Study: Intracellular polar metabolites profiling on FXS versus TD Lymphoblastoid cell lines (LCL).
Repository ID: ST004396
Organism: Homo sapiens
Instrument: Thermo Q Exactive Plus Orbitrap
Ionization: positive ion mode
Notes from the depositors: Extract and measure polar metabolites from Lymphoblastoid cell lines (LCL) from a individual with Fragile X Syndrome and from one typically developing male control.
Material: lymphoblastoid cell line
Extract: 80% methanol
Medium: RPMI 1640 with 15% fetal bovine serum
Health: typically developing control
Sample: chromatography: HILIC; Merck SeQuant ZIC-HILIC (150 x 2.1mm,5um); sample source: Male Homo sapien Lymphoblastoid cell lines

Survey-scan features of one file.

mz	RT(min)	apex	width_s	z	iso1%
305.232	2.44	1.9e5	6	-	-
206.102	2.44	1.9e5	6	-	-
201.112	2.44	1.7e5	13	-	-
103.956	2.44	1.7e5	19	-	-
103.039	2.44	1.6e5	6	-	-
127.123	2.44	1.5e5	13	-	-
245.186	2.44	1.3e5	10	-	-
510.356	2.44	1.3e5	9	-	-
197.165	2.44	1.2e5	17	-	-
224.149	2.44	1.1e5	14	-	-
285.133	2.46	4.3e5	11	-	-
326.378	2.46	4.1e5	30	-	-
207.105	2.46	3.8e5	6	-	-
454.329	2.46	2.0e5	7	-	-
140.107	2.46	1.5e5	9	-	-
259.238	2.46	1.4e5	9	-	-
296.171	2.46	1.4e5	7	-	-
358.207	2.49	1.8e5	10	-	-
279.144	2.49	1.4e5	10	-	-
160.133	2.49	8.7e4	9	-	-
202.144	2.49	8.4e4	46	-	-
229.155	2.49	7.7e4	13	-	-
212.149	2.51	3.3e5	14	-	-
436.363	2.51	1.5e5	13	-	-
184.133	2.51	7.6e4	35	-	-
768.589	2.51	5.6e4	13	-	-
333.188	2.51	5.1e4	10	-	-
454.293	2.53	1.9e5	22	-	-
155.118	2.53	8.3e4	9	-	-
787.668	2.53	5.0e4	12	-	-
227.175	2.56	1.5e5	27	-	-
263.108	2.56	6.8e4	13	-	-
192.138	2.56	5.6e4	62	-	-
180.123	2.56	5.5e4	13	-	-
370.203	2.58	1.2e5	17	-	-
323.110	2.58	1.1e5	20	-	-
448.180	2.58	8.8e4	17	-	-
134.071	2.58	8.5e4	10	-	-
195.085	2.58	6.9e4	27	-	-
325.233	2.61	1.1e5	30	-	-
210.113	2.61	5.4e4	22	-	-
455.296	2.61	5.1e4	10	-	-
169.122	2.61	4.8e4	22	-	-
222.053	2.63	4.1e5	10	-	-
172.097	2.63	2.2e5	14	-	-
275.147	2.63	1.9e5	12	-	-
267.145	2.63	8.1e4	20	-	-
291.167	2.63	6.6e4	22	-	-
178.086	2.63	6.6e4	25	-	-
298.186	2.63	6.2e4	62	-	-
226.084	2.66	2.5e5	10	-	-
232.210	2.66	1.1e5	26	-	-
157.080	2.66	1.1e5	13	-	-
160.076	2.66	7.0e4	14	-	-
106.087	2.66	6.0e4	13	-	-
98.060	2.66	3.9e4	13	-	-
239.128	2.68	5.9e4	38	-	-
284.198	2.73	8.4e4	9	-	-
208.100	2.73	6.1e4	43	-	-
162.058	2.73	3.9e4	19	-	-
138.091	2.75	1.7e5	14	-	-
293.295	2.75	8.5e4	22	-	-
254.160	2.75	6.7e4	30	-	-
145.134	2.75	6.7e4	90	-	-
235.117	2.75	6.6e4	19	-	-
137.071	2.75	5.9e4	13	-	-
614.483	2.75	4.4e4	25	-	-
173.078	2.78	7.2e4	19	-	-
171.186	2.78	6.9e4	27	-	-
394.352	2.78	5.1e4	52	-	-
149.073	2.78	4.3e4	19	-	-
214.099	2.78	4.1e4	12	-	-
129.066	2.78	3.9e4	16	-	-
418.316	2.80	1.6e5	23	1	26
362.350	2.80	1.0e5	29	-	-
160.097	2.80	9.5e4	43	-	-
360.311	2.80	8.5e4	27	-	-
76.040	2.80	5.3e4	22	-	-
143.082	2.82	3.3e5	12	-	-
90.581	2.82	5.5e4	22	-	-
154.086	2.82	3.6e4	22	-	-
206.139	2.87	2.4e5	19	-	-
170.154	2.87	6.3e4	32	-	-
787.668	2.87	3.7e4	19	-	-
147.055	2.87	3.7e4	19	-	-
91.055	2.90	1.8e5	13	-	-
190.144	2.90	1.4e5	22	-	-
188.176	2.90	5.0e4	49	-	-
186.149	2.90	3.5e4	10	-	-
132.089	2.90	3.4e4	7	-	-
298.097	2.92	2.0e5	19	-	-
188.093	2.92	1.8e5	16	-	-
212.032	2.92	6.8e4	20	-	-
106.053	2.92	4.4e4	14	-	-
242.175	2.92	4.0e4	43	-	-
198.113	2.92	3.2e4	17	-	-
334.338	2.94	1.3e5	32	-	-
376.306	2.94	9.5e4	32	-	-
400.263	2.94	7.7e4	20	-	-
116.053	2.94	4.5e4	29	-	-
